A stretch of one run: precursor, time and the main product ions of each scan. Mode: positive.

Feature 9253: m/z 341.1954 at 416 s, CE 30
123.080 (1.000)
140.153 (0.855)
144.911 (0.898)

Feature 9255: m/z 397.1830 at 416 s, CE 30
58.924 (0.821)
86.915 (0.932)
121.886 (0.879)
123.080 (0.963)
305.189 (1.000)

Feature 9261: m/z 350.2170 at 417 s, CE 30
66.973 (1.000)
68.413 (0.886)
95.387 (0.965)
189.849 (0.995)
197.499 (0.847)
205.714 (0.879)

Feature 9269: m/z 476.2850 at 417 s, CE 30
59.060 (0.622)
88.112 (1.000)
113.926 (0.548)
118.990 (0.466)
241.922 (0.499)
249.996 (0.462)
255.940 (0.469)
268.240 (0.521)

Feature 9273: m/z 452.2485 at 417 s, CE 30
74.997 (0.777)
133.086 (0.947)
239.148 (1.000)
341.683 (0.812)
443.867 (0.752)

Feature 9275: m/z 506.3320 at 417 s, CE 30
81.099 (0.228)
88.112 (1.000)
99.044 (0.352)
205.538 (0.252)

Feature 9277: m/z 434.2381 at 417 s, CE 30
88.112 (1.000)
97.064 (0.326)
253.190 (0.290)
263.275 (0.291)

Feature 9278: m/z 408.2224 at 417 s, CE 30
59.060 (0.693)
97.064 (1.000)
132.044 (0.829)
225.740 (0.795)
245.936 (0.678)
314.072 (0.736)

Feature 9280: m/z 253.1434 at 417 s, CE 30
78.961 (0.788)
118.071 (0.784)
124.928 (0.878)
195.101 (0.948)
200.061 (1.000)
211.005 (0.942)
246.275 (0.826)

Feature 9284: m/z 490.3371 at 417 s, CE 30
59.060 (0.364)
86.041 (0.241)
88.112 (1.000)
99.044 (0.248)

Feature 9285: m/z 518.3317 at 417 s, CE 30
61.806 (0.482)
72.860 (0.411)
82.400 (0.483)
88.111 (1.000)
99.044 (0.666)
102.127 (0.435)
162.738 (0.520)
191.732 (0.447)

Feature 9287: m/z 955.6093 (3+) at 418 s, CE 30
202.107 (0.274)
216.123 (0.572)
284.187 (0.135)
285.182 (0.240)
385.270 (0.198)
855.552 (0.145)
955.617 (1.000)
1285.325 (0.142)
1341.823 (0.143)
2674.607 (0.139)

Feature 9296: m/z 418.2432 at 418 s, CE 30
54.861 (0.459)
60.479 (0.458)
84.295 (0.536)
88.112 (1.000)
111.245 (0.430)
159.084 (0.393)
159.710 (0.476)
207.601 (0.489)

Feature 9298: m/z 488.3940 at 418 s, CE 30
59.060 (0.745)
68.024 (0.348)
88.112 (1.000)
155.976 (0.364)
352.189 (0.370)

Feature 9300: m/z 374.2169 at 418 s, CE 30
54.960 (0.354)
74.096 (0.478)
88.112 (1.000)
97.065 (0.520)
102.127 (0.382)
118.124 (0.303)
224.203 (0.313)
355.288 (0.353)

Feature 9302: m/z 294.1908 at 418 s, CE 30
65.073 (0.761)
99.959 (0.901)
118.145 (0.976)
157.179 (1.000)
199.998 (0.934)
265.704 (0.806)

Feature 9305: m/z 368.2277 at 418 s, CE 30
79.094 (0.785)
84.297 (0.739)
100.982 (0.776)
143.333 (0.782)
157.232 (1.000)
179.345 (0.884)
255.243 (0.780)

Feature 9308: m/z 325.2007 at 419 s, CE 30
109.101 (0.822)
112.062 (0.778)
121.101 (1.000)
183.147 (0.780)

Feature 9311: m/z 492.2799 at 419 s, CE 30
59.060 (0.966)
88.112 (0.552)
102.127 (1.000)
130.933 (0.427)
130.945 (0.603)
356.212 (0.582)

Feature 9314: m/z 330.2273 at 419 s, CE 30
88.112 (1.000)
94.864 (0.585)
198.984 (0.559)
270.888 (0.650)

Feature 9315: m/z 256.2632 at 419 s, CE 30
50.927 (0.154)
101.060 (0.155)
111.044 (0.277)
256.263 (1.000)

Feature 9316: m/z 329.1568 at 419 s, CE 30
64.952 (0.942)
122.088 (1.000)
123.081 (0.938)
202.020 (0.852)
329.155 (0.904)

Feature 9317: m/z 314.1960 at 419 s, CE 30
70.671 (0.474)
76.982 (0.496)
88.112 (1.000)
94.647 (0.545)
139.982 (0.463)
162.400 (0.515)

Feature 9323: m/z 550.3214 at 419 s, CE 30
68.037 (0.900)
74.097 (1.000)
233.923 (0.819)
447.176 (0.831)
517.562 (0.933)

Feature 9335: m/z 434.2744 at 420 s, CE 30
59.060 (0.380)
74.096 (0.505)
88.112 (1.000)
181.822 (0.442)

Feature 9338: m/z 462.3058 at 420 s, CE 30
88.112 (1.000)
102.128 (0.612)
120.089 (0.329)
120.930 (0.290)
153.919 (0.341)
360.882 (0.393)

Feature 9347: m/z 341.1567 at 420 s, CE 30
100.112 (1.000)
171.956 (0.462)
259.124 (0.469)

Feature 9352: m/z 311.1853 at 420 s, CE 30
97.102 (0.706)
109.101 (1.000)
123.041 (0.999)
123.117 (0.634)
223.119 (0.645)

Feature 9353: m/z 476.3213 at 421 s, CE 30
88.112 (1.000)
166.858 (0.555)
182.941 (0.479)
215.749 (0.635)
271.052 (0.601)

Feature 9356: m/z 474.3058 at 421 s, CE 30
59.060 (0.546)
70.056 (0.390)
88.112 (1.000)
89.889 (0.489)
102.128 (0.417)
345.852 (0.414)

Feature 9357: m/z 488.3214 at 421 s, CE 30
59.060 (0.462)
88.112 (1.000)
172.210 (0.321)
358.707 (0.334)

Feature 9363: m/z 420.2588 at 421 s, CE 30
50.465 (0.662)
73.611 (0.654)
74.683 (0.621)
90.811 (0.680)
101.218 (0.693)
228.305 (0.790)
310.003 (1.000)
413.053 (0.759)

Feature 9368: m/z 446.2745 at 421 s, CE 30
63.939 (0.267)
74.973 (0.298)
87.031 (0.292)
88.112 (1.000)
134.029 (0.262)

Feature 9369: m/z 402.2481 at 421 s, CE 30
51.016 (0.393)
73.996 (0.359)
84.053 (0.386)
88.112 (1.000)
102.127 (0.628)

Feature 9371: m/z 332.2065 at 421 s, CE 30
51.729 (0.820)
55.627 (0.823)
74.865 (1.000)
84.255 (0.865)
88.112 (0.937)
139.884 (0.933)
145.224 (0.946)
169.087 (0.985)

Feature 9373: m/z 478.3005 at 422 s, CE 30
88.112 (1.000)
240.068 (0.116)
242.084 (0.111)
284.262 (0.103)
334.798 (0.104)
362.413 (0.106)

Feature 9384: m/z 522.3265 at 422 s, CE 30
88.112 (1.000)
258.779 (0.705)
309.225 (0.774)
313.868 (0.736)
449.534 (0.777)

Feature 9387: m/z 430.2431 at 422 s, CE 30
64.718 (0.386)
70.375 (0.381)
80.466 (0.395)
88.112 (1.000)
99.690 (0.414)
205.793 (0.421)
284.894 (0.365)
303.643 (0.361)

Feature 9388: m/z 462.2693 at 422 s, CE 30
58.020 (0.342)
88.112 (1.000)
98.048 (0.364)
102.127 (0.420)
123.080 (0.466)
124.036 (0.417)
343.102 (0.385)

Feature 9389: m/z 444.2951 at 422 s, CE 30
59.060 (0.581)
74.097 (0.457)
88.112 (1.000)
128.077 (0.424)
228.890 (0.418)
261.956 (0.508)

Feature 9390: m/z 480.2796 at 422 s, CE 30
51.895 (0.497)
59.060 (0.500)
88.112 (1.000)
94.860 (0.439)
177.977 (0.450)

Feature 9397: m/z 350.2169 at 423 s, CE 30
50.341 (0.955)
52.007 (0.847)
96.640 (1.000)
136.551 (0.925)

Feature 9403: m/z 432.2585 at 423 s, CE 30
74.097 (0.224)
88.112 (1.000)
300.751 (0.231)
373.287 (0.230)

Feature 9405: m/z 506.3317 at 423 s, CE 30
88.112 (1.000)
96.000 (0.439)
99.044 (0.463)
115.075 (0.823)
240.017 (0.475)

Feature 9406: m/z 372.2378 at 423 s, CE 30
88.112 (1.000)
92.958 (0.425)

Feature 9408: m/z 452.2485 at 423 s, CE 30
50.027 (0.908)
89.060 (0.893)
110.981 (0.738)
133.086 (1.000)
186.785 (0.742)
222.064 (0.804)
399.173 (0.749)

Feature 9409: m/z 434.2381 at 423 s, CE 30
88.112 (1.000)
191.814 (0.504)
260.035 (0.505)
286.776 (0.537)
426.997 (0.502)

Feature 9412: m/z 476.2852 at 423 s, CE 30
59.060 (1.000)
73.108 (0.924)
151.902 (0.987)
414.963 (0.918)

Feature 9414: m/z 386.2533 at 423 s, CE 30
88.112 (1.000)
97.065 (0.358)
109.065 (0.365)
160.160 (0.287)
181.964 (0.317)
290.209 (0.338)

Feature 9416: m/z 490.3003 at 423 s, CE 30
56.805 (0.327)
57.494 (0.372)
65.303 (0.297)
67.314 (0.305)
72.178 (0.331)
88.112 (1.000)
116.730 (0.415)
123.081 (0.418)
311.657 (0.398)
394.673 (0.305)

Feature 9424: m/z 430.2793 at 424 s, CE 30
88.112 (1.000)
172.982 (0.345)
227.892 (0.341)
316.965 (0.356)
343.906 (0.332)
371.120 (0.348)

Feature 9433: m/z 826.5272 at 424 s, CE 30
146.982 (0.293)
184.073 (1.000)
641.457 (0.055)
642.457 (0.159)
643.460 (0.378)
767.453 (0.114)
826.530 (0.056)

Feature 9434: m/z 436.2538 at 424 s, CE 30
62.089 (0.199)
86.953 (0.218)
149.023 (1.000)
218.994 (0.238)

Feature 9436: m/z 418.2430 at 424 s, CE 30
59.060 (0.440)
74.096 (0.464)
88.112 (1.000)
97.064 (0.439)
123.080 (0.517)
172.166 (0.383)
356.683 (0.391)

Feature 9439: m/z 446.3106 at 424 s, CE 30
88.112 (1.000)
159.516 (0.289)
169.229 (0.314)
178.917 (0.334)

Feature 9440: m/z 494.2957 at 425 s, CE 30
58.005 (1.000)
59.060 (0.906)
69.018 (0.797)
74.984 (0.818)
99.044 (0.879)
211.973 (0.837)

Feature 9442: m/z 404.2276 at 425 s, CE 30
88.112 (1.000)
97.065 (0.739)
99.081 (0.702)
204.237 (0.623)
341.909 (0.558)

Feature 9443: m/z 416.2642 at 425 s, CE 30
88.112 (1.000)
102.128 (0.892)
119.085 (0.695)
170.401 (0.815)
392.645 (0.863)

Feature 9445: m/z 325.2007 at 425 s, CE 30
56.872 (0.647)
62.775 (0.674)
68.698 (0.592)
84.853 (0.520)
88.326 (0.550)
123.081 (1.000)
151.417 (0.673)
218.737 (0.633)

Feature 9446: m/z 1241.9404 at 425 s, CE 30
177.118 (0.209)
184.074 (1.000)
384.470 (0.254)
1020.341 (0.224)
1218.077 (0.242)

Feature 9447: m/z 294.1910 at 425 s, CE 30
57.468 (1.000)
58.479 (0.872)
123.081 (0.776)

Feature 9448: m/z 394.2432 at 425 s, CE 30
195.125 (1.000)

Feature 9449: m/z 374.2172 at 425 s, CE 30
88.112 (1.000)
113.060 (0.605)
145.114 (0.685)
156.080 (0.622)
169.087 (0.631)

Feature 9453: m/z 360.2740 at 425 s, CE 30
60.081 (0.453)
88.112 (1.000)
99.202 (0.405)
183.616 (0.486)
217.282 (0.469)
237.469 (0.415)
258.098 (0.387)

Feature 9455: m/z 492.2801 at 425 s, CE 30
88.112 (0.528)
97.065 (0.705)
102.127 (1.000)
121.116 (0.500)
161.843 (0.529)
330.832 (0.463)

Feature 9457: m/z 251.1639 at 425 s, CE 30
57.956 (0.970)
58.044 (0.977)
169.194 (1.000)
213.080 (0.989)

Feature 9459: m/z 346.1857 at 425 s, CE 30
67.659 (0.902)
73.984 (0.818)
89.894 (0.939)
159.610 (0.868)
233.442 (0.889)
309.786 (1.000)

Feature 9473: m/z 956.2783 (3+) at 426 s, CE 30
202.107 (0.229)
216.123 (0.408)
284.187 (0.114)
285.181 (0.171)
485.286 (0.102)
568.366 (0.083)
674.920 (0.085)
768.462 (0.100)
884.903 (0.096)
956.283 (1.000)

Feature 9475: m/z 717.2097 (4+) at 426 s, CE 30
202.108 (0.275)
216.123 (0.305)
284.683 (0.144)
285.183 (0.137)
325.723 (0.176)
476.318 (0.165)
533.335 (0.157)
663.675 (0.135)
717.212 (1.000)
768.471 (0.149)

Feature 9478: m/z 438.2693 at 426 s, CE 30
51.957 (0.489)
76.878 (0.531)
89.059 (0.996)
133.086 (1.000)
190.890 (0.450)
244.261 (0.546)
295.116 (0.513)
351.028 (0.488)

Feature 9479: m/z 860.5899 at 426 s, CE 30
98.155 (0.223)
184.074 (1.000)
426.668 (0.227)
582.923 (0.224)

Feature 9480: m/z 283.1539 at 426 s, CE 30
104.992 (1.000)

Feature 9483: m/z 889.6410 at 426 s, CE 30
123.117 (0.909)
133.220 (0.766)
141.537 (0.810)
215.469 (0.772)
554.162 (0.942)
721.286 (1.000)

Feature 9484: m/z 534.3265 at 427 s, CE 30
59.060 (0.481)
77.944 (0.468)
88.112 (1.000)
465.242 (0.472)

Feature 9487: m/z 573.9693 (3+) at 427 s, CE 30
182.745 (0.527)
202.108 (0.962)
284.683 (0.801)
334.727 (0.646)
441.567 (0.532)
456.939 (0.521)
485.285 (0.540)
573.971 (1.000)
765.865 (0.520)
1177.479 (0.551)

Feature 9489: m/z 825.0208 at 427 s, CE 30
146.981 (0.642)
184.073 (0.344)
619.469 (0.070)
641.453 (1.000)
642.456 (0.420)
765.445 (0.219)
766.448 (0.123)

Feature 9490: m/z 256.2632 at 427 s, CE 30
82.679 (0.158)
84.326 (0.143)
88.050 (0.156)
158.488 (0.132)
256.264 (1.000)

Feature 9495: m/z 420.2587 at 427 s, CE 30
97.065 (1.000)
101.059 (0.986)
121.102 (0.978)
238.972 (0.917)

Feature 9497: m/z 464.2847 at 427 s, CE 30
74.096 (1.000)
88.112 (0.640)
97.064 (0.406)
107.927 (0.376)
268.913 (0.381)
332.165 (0.360)

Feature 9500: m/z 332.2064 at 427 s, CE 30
69.123 (0.556)
70.337 (0.763)
79.658 (0.616)
88.112 (0.848)
114.899 (0.644)
169.086 (1.000)

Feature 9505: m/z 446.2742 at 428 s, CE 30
76.438 (0.231)
88.112 (1.000)
102.128 (0.547)
104.799 (0.306)
123.080 (0.402)

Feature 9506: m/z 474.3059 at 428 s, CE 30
88.112 (1.000)
102.128 (0.424)
286.960 (0.274)
307.762 (0.307)
367.258 (0.283)
389.187 (0.275)
441.454 (0.325)

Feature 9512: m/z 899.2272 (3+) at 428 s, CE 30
202.108 (0.276)
216.123 (1.000)
298.202 (0.180)
432.785 (0.129)
485.286 (0.164)
499.302 (0.150)
533.333 (0.138)
899.229 (0.680)
1199.735 (0.140)
1200.244 (0.140)

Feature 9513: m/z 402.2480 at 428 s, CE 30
50.104 (0.254)
57.116 (0.260)
88.112 (1.000)
102.128 (0.454)
103.536 (0.266)
263.168 (0.250)
311.655 (0.343)
372.594 (0.269)

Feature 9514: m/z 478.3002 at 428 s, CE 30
52.950 (0.113)
88.112 (1.000)
97.064 (0.134)
123.116 (0.112)

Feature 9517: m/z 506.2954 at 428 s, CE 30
88.112 (1.000)
113.059 (0.291)
137.973 (0.323)
333.216 (0.270)
397.912 (0.316)

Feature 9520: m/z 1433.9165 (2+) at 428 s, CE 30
202.108 (0.090)
216.124 (0.124)
285.181 (0.188)
298.201 (0.122)
367.260 (0.048)
385.270 (0.073)
485.291 (0.052)
568.362 (0.056)
1051.642 (0.047)
1433.921 (1.000)

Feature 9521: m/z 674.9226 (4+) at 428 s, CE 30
202.107 (0.338)
216.122 (0.939)
284.185 (0.271)
391.743 (0.271)
426.275 (0.248)
485.286 (0.277)
544.677 (0.269)
621.396 (0.270)
674.929 (1.000)
800.838 (0.327)

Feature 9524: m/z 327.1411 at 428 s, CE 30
121.163 (0.765)
123.080 (1.000)
140.848 (0.805)
155.144 (0.706)
189.123 (0.877)
270.878 (0.783)

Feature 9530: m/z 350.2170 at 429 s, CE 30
110.733 (0.942)
130.472 (0.988)
185.547 (0.936)
207.220 (0.945)
306.860 (1.000)

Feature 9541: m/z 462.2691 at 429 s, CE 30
59.060 (0.630)
88.112 (1.000)
102.127 (0.519)
272.143 (0.402)

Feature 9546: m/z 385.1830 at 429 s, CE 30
64.900 (0.361)
70.093 (0.362)
79.090 (0.371)
79.096 (0.345)
88.113 (0.515)
97.065 (0.527)
109.065 (1.000)
212.010 (0.431)

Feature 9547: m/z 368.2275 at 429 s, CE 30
57.120 (0.961)
114.687 (0.899)
132.241 (1.000)
204.483 (0.811)
359.237 (0.815)

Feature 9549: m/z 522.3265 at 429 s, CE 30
59.060 (0.750)
88.112 (1.000)
97.064 (0.560)
97.966 (0.505)
101.059 (0.533)
220.231 (0.612)
266.044 (0.622)
314.021 (0.524)

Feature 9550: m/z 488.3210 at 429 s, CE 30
58.664 (0.284)
72.486 (0.274)
79.841 (0.263)
88.112 (1.000)
177.778 (0.260)

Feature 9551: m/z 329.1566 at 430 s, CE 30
55.135 (0.921)
59.060 (1.000)
76.144 (0.930)
81.254 (0.928)
108.168 (0.878)
227.504 (0.884)

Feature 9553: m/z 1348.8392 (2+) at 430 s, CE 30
202.107 (0.159)
216.123 (0.611)
285.181 (0.214)
298.199 (0.215)
367.260 (0.138)
485.284 (0.126)
499.303 (0.166)
581.374 (0.141)
782.480 (0.108)
1348.844 (1.000)

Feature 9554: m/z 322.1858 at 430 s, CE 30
64.984 (0.885)
82.889 (1.000)

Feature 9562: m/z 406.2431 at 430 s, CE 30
53.008 (0.380)
88.112 (1.000)
157.076 (0.453)
175.899 (0.433)

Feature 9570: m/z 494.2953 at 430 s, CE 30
55.053 (0.639)
67.907 (0.512)
79.999 (0.544)
88.111 (0.737)
192.012 (0.549)
238.144 (1.000)
427.380 (0.564)
451.476 (0.521)

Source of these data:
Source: Caenorhabditis elegans
Acquired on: Thermo Orbitrap ID-X Tribrid
Run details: genotype: osm-8(dr170) mutant; time: day 1 adult; medium: NGM plates with OP50, 51 mM NaCl; method: positive mode lipidomics, C18; material: whole worms (day 1 adults); chromatography: Reversed phase; Thermo Accucore Vanquish C18+ UHPLC (100 x 2.1mm, 1.5um)
Project: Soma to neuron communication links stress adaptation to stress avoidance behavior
